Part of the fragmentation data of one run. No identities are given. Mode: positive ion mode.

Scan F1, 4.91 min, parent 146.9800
	124.0147	1.000
	123.9642	0.667
	122.0191	0.261
	123.0228	0.159
	142.0253	0.126
	97.0076	0.123
	64.9274	0.112
	88.9524	0.081
	64.9550	0.076
	105.9536	0.062

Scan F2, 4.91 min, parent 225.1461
	225.1460	1.000
	162.0072	0.618
	84.9596	0.447
	143.9966	0.292
	101.9500	0.230
	160.9870	0.184
	156.9752	0.135
	119.9602	0.120
	137.9707	0.116
	102.9704	0.048

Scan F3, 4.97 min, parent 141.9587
	79.0180	1.000
	88.0231	0.626
	120.0235	0.301
	70.0128	0.152
	56.9652	0.083
	118.9673	0.068
	60.9581	0.044
	97.0076	0.038
	97.0283	0.038
	113.9636	0.032

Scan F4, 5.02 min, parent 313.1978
	313.1978	1.000
	248.9008	0.212
	266.9103	0.139
	84.9596	0.119
	192.9109	0.116
	220.9060	0.070
	210.9206	0.027
	174.8991	0.026
	267.9295	0.019
	238.9145	0.018

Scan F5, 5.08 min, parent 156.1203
	105.0729	1.000
	115.9639	0.456
	133.1041	0.262
	56.9652	0.256
	133.9744	0.172
	74.9376	0.128
	77.0418	0.103
	113.9635	0.095
	72.9373	0.082
	97.9913	0.082

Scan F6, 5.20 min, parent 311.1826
	311.1823	1.000
	288.9258	0.314
	105.8722	0.069
	125.8991	0.065
	117.0633	0.065
	184.2048	0.060
	92.9167	0.056

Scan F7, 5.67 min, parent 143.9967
	79.0180	1.000
	88.0232	0.562
	122.0192	0.442
	84.9598	0.200
	121.9661	0.186
	70.0128	0.173
	56.9653	0.110
	120.0236	0.109
	97.0077	0.049
	102.9703	0.042

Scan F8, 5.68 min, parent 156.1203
	105.0730	1.000
	115.9640	0.437
	133.1042	0.255
	133.9745	0.154
	56.9652	0.150
	74.9378	0.126
	77.0419	0.097
	93.0366	0.078
	72.9373	0.072
	128.0888	0.063

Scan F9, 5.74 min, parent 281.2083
	281.2083	1.000
	234.9611	0.320
	84.9597	0.239
	216.9512	0.215
	82.9449	0.156

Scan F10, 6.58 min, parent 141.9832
	79.0179	1.000
	88.0231	0.481
	70.0127	0.191
	56.9652	0.083
	118.9672	0.076
	102.0337	0.028
	120.0235	0.022

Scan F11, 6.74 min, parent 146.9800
	123.9642	1.000
	124.0148	0.241
	64.9275	0.135
	146.9800	0.103
	105.9535	0.092
	122.0192	0.042
	64.9550	0.036
	142.0254	0.029
	121.9663	0.025
	97.0075	0.020

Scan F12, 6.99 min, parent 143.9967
	121.9660	1.000
	122.0191	0.568
	81.0144	0.191
	62.9294	0.185
	103.9554	0.115
	90.0195	0.112
	84.9597	0.044
	97.0076	0.041
	72.0091	0.031
	80.0160	0.027

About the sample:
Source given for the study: food fermentation metagenome
Mass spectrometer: Q Exactive
Study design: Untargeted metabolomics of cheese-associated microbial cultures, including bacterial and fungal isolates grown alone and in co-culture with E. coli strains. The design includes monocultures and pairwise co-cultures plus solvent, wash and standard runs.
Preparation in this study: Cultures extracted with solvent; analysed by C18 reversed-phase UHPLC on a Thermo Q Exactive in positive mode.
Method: C18 RP-UHPLC positive, Q Exactive
Project: cheese cultures - Jan 2018
Tags: cheese, bacteria, fungi, untargeted
Accession: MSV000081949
